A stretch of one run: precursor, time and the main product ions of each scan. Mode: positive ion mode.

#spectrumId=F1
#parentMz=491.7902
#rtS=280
mass & norm. int. \\
133.085 & 46 \\
144.077 & 100 \\
174.074 & 47 \\
177.111 & 49 \\
189.044 & 27 \\
221.138 & 37 \\
233.069 & 25 \\
240.112 & 42 \\
249.070 & 33 \\
262.121 & 30 \\
265.164 & 31 \\
277.097 & 28 \\

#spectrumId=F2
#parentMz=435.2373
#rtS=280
mass & norm. int. \\
393.210 & 5 \\
432.225 & 5 \\
432.737 & 9 \\
433.235 & 8 \\
435.238 & 100 \\

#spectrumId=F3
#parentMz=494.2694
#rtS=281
mass & norm. int. \\
131.070 & 3 \\
133.084 & 8 \\
177.112 & 5 \\
233.075 & 4 \\
491.263 & 9 \\
491.761 & 3 \\
494.267 & 100 \\

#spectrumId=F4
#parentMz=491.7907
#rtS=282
mass & norm. int. \\
133.086 & 100 \\
221.140 & 70 \\
262.127 & 55 \\
303.107 & 59 \\

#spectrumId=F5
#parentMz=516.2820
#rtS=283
mass & norm. int. \\
133.088 & 4 \\
144.076 & 4 \\
166.091 & 2 \\
177.111 & 2 \\
513.271 & 4 \\
513.777 & 4 \\
516.281 & 100 \\

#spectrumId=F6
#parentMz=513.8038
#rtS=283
mass & norm. int. \\
133.087 & 54 \\
144.076 & 100 \\
166.093 & 43 \\
177.112 & 60 \\
178.116 & 35 \\
233.068 & 27 \\
277.094 & 42 \\
437.235 & 25 \\

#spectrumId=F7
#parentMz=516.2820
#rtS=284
mass & norm. int. \\
133.088 & 5 \\
144.076 & 5 \\
166.091 & 3 \\
507.278 & 4 \\
513.778 & 3 \\
514.280 & 7 \\
516.282 & 100 \\

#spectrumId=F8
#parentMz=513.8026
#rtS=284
mass & norm. int. \\
144.076 & 100 \\
177.108 & 74 \\

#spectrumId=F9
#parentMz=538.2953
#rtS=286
mass & norm. int. \\
133.085 & 4 \\
144.078 & 5 \\
535.276 & 5 \\
535.793 & 5 \\
538.295 & 100 \\

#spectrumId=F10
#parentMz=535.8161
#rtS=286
mass & norm. int. \\
133.086 & 44 \\
144.077 & 100 \\
177.113 & 51 \\
221.139 & 50 \\

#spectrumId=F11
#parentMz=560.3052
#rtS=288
mass & norm. int. \\
144.081 & 4 \\
177.115 & 3 \\
557.293 & 4 \\
557.799 & 6 \\
560.310 & 100 \\

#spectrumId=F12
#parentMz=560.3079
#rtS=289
mass & norm. int. \\
144.075 & 5 \\
177.109 & 6 \\
557.801 & 5 \\
560.305 & 100 \\

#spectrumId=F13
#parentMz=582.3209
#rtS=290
mass & norm. int. \\
133.088 & 8 \\
166.091 & 5 \\
391.187 & 5 \\
582.322 & 100 \\

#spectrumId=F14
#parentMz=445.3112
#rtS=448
mass & norm. int. \\
317.145 & 5 \\
353.173 & 10 \\
445.312 & 100 \\

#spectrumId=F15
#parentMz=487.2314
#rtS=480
mass & norm. int. \\
133.086 & 5 \\
365.144 & 12 \\
366.142 & 5 \\
383.154 & 29 \\
401.168 & 18 \\
407.273 & 9 \\
419.176 & 43 \\
420.178 & 8 \\
437.184 & 17 \\
438.184 & 7 \\
487.231 & 100 \\

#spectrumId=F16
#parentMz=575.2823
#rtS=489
mass & norm. int. \\
455.331 & 21 \\
456.343 & 6 \\
575.283 & 100 \\

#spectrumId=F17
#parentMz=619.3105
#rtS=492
mass & norm. int. \\
499.360 & 7 \\
500.359 & 4 \\
617.360 & 8 \\
619.309 & 100 \\

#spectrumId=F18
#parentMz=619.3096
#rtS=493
mass & norm. int. \\
133.086 & 5 \\
499.358 & 9 \\
500.359 & 3 \\
539.356 & 3 \\
617.365 & 7 \\
619.309 & 100 \\

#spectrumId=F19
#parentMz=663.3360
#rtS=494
mass & norm. int. \\
543.385 & 3 \\
544.394 & 2 \\
663.336 & 100 \\

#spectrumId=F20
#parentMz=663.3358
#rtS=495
mass & norm. int. \\
133.086 & 4 \\
543.389 & 7 \\
544.388 & 3 \\
663.336 & 100 \\

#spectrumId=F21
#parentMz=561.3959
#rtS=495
mass & norm. int. \\
133.086 & 4 \\
561.396 & 100 \\

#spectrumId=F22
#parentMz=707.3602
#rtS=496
mass & norm. int. \\
587.414 & 5 \\
707.361 & 100 \\

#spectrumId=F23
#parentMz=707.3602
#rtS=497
mass & norm. int. \\
587.406 & 3 \\
605.427 & 3 \\
606.418 & 2 \\
607.424 & 5 \\
707.361 & 100 \\

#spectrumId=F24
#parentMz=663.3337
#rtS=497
mass & norm. int. \\
543.393 & 9 \\
544.394 & 6 \\
661.410 & 7 \\
661.461 & 6 \\
663.335 & 100 \\

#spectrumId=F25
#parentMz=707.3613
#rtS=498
mass & norm. int. \\
529.317 & 5 \\
587.408 & 5 \\
707.364 & 100 \\

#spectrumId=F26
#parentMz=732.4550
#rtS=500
mass & norm. int. \\
144.076 & 5 \\
166.088 & 6 \\
177.112 & 7 \\
333.183 & 4 \\
377.206 & 5 \\
729.453 & 5 \\
730.464 & 6 \\
732.451 & 100 \\

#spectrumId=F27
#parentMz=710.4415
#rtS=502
mass & norm. int. \\
133.090 & 6 \\
289.155 & 8 \\
707.368 & 13 \\
708.360 & 9 \\
710.443 & 100 \\

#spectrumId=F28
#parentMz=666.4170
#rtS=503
mass & norm. int. \\
333.186 & 4 \\
377.215 & 4 \\
663.343 & 4 \\
663.426 & 4 \\
664.336 & 4 \\
666.418 & 100 \\

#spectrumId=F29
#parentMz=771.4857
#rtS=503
mass & norm. int. \\
771.487 & 100 \\

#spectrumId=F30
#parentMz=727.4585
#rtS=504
mass & norm. int. \\
641.351 & 2 \\
727.459 & 100 \\

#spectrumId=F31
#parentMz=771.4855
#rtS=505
mass & norm. int. \\
771.485 & 100 \\

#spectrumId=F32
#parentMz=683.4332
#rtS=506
mass & norm. int. \\
597.317 & 1 \\
683.433 & 100 \\

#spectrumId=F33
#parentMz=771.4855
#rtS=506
mass & norm. int. \\
771.484 & 100 \\

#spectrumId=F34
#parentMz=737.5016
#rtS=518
mass & norm. int. \\
737.498 & 100 \\

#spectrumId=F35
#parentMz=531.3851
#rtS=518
mass & norm. int. \\
528.394 & 4 \\
531.386 & 100 \\

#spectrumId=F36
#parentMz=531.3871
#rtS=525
mass & norm. int. \\
531.385 & 100 \\

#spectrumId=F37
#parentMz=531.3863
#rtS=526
mass & norm. int. \\
473.344 & 8 \\
531.385 & 100 \\

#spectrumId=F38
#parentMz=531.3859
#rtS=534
mass & norm. int. \\
529.410 & 3 \\
531.387 & 100 \\

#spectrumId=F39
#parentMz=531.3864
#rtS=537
mass & norm. int. \\
530.426 & 4 \\
531.387 & 100 \\

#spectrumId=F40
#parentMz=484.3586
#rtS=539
mass & norm. int. \\
427.208 & 22 \\
484.360 & 100 \\

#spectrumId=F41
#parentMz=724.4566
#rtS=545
mass & norm. int. \\
144.076 & 6 \\
724.458 & 100 \\

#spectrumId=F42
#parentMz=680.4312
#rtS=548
mass & norm. int. \\
144.076 & 11 \\
166.093 & 6 \\
177.112 & 6 \\
677.466 & 9 \\
680.431 & 100 \\

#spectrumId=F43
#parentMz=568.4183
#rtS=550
mass & norm. int. \\
133.085 & 3 \\
177.113 & 6 \\
183.209 & 3 \\
221.138 & 3 \\
553.428 & 3 \\
568.417 & 100 \\

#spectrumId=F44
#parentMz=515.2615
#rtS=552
mass & norm. int. \\
142.939 & 15 \\
395.313 & 6 \\
513.353 & 5 \\
515.262 & 100 \\

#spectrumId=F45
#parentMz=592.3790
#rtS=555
mass & norm. int. \\
308.294 & 4 \\
377.214 & 7 \\
590.429 & 6 \\
592.379 & 100 \\

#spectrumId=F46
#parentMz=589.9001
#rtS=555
mass & norm. int. \\
133.083 & 71 \\
144.076 & 66 \\
177.112 & 100 \\
333.194 & 69 \\

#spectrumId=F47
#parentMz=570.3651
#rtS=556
mass & norm. int. \\
144.077 & 4 \\
166.089 & 5 \\
177.111 & 6 \\
178.113 & 4 \\
333.187 & 5 \\
377.215 & 4 \\
568.417 & 17 \\
570.366 & 100 \\

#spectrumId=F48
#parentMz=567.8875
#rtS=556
mass & norm. int. \\
133.086 & 100 \\
144.078 & 61 \\
177.114 & 70 \\
377.216 & 62 \\
421.238 & 56 \\

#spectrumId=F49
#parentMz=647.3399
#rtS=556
mass & norm. int. \\
527.388 & 9 \\
647.340 & 100 \\

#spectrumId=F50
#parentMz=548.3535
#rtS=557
mass & norm. int. \\
133.086 & 9 \\
166.094 & 3 \\
177.113 & 4 \\
289.166 & 3 \\
308.295 & 5 \\
333.188 & 3 \\
377.212 & 4 \\
545.396 & 3 \\
545.850 & 3 \\
546.402 & 3 \\
548.352 & 100 \\

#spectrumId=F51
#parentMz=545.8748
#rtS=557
mass & norm. int. \\
133.087 & 100 \\
166.091 & 79 \\
177.112 & 67 \\
333.189 & 87 \\
480.247 & 64 \\

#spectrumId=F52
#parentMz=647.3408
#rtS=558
mass & norm. int. \\
647.340 & 100 \\
647.438 & 11 \\

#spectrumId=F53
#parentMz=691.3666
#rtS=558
mass & norm. int. \\
283.263 & 8 \\
571.420 & 3 \\
572.431 & 4 \\
691.366 & 100 \\

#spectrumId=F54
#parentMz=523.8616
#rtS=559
mass & norm. int. \\
133.084 & 100 \\
144.075 & 43 \\
166.092 & 29 \\
177.113 & 99 \\
289.164 & 48 \\

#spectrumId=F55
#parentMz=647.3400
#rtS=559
mass & norm. int. \\
283.261 & 2 \\
527.392 & 6 \\
528.399 & 3 \\
567.380 & 2 \\
647.342 & 100 \\

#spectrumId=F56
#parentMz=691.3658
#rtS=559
mass & norm. int. \\
571.414 & 4 \\
572.423 & 3 \\
691.368 & 100 \\

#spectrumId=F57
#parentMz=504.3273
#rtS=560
mass & norm. int. \\
133.088 & 4 \\
144.078 & 6 \\
166.086 & 5 \\
188.104 & 5 \\
333.186 & 4 \\
377.218 & 3 \\
501.331 & 5 \\
501.377 & 9 \\
501.827 & 3 \\
502.374 & 7 \\
504.327 & 100 \\

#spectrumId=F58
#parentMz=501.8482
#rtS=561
mass & norm. int. \\
133.087 & 68 \\
144.076 & 86 \\
166.090 & 86 \\
177.111 & 95 \\
333.195 & 100 \\
421.231 & 71 \\
481.266 & 66 \\

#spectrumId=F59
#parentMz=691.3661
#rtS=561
mass & norm. int. \\
571.416 & 4 \\
691.367 & 100 \\

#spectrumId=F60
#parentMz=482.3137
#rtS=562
mass & norm. int. \\
133.087 & 3 \\
144.077 & 5 \\
177.112 & 4 \\
333.190 & 4 \\
377.212 & 5 \\
479.301 & 4 \\
480.309 & 2 \\
480.365 & 3 \\
482.312 & 100 \\

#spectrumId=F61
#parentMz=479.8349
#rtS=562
mass & norm. int. \\
131.073 & 36 \\
133.085 & 96 \\
144.076 & 32 \\
166.089 & 43 \\
177.114 & 100 \\
188.106 & 35 \\
333.187 & 75 \\

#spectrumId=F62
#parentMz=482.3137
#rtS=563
mass & norm. int. \\
166.088 & 4 \\
177.113 & 7 \\
333.192 & 5 \\
377.217 & 5 \\
419.224 & 9 \\
479.298 & 6 \\
482.313 & 100 \\

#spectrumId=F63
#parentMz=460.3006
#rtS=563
mass & norm. int. \\
133.085 & 5 \\
144.076 & 5 \\
289.161 & 4 \\
457.292 & 5 \\
458.295 & 3 \\
460.300 & 100 \\

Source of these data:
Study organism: Homo sapiens
MS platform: maXis
Run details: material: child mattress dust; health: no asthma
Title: Mattress Dust
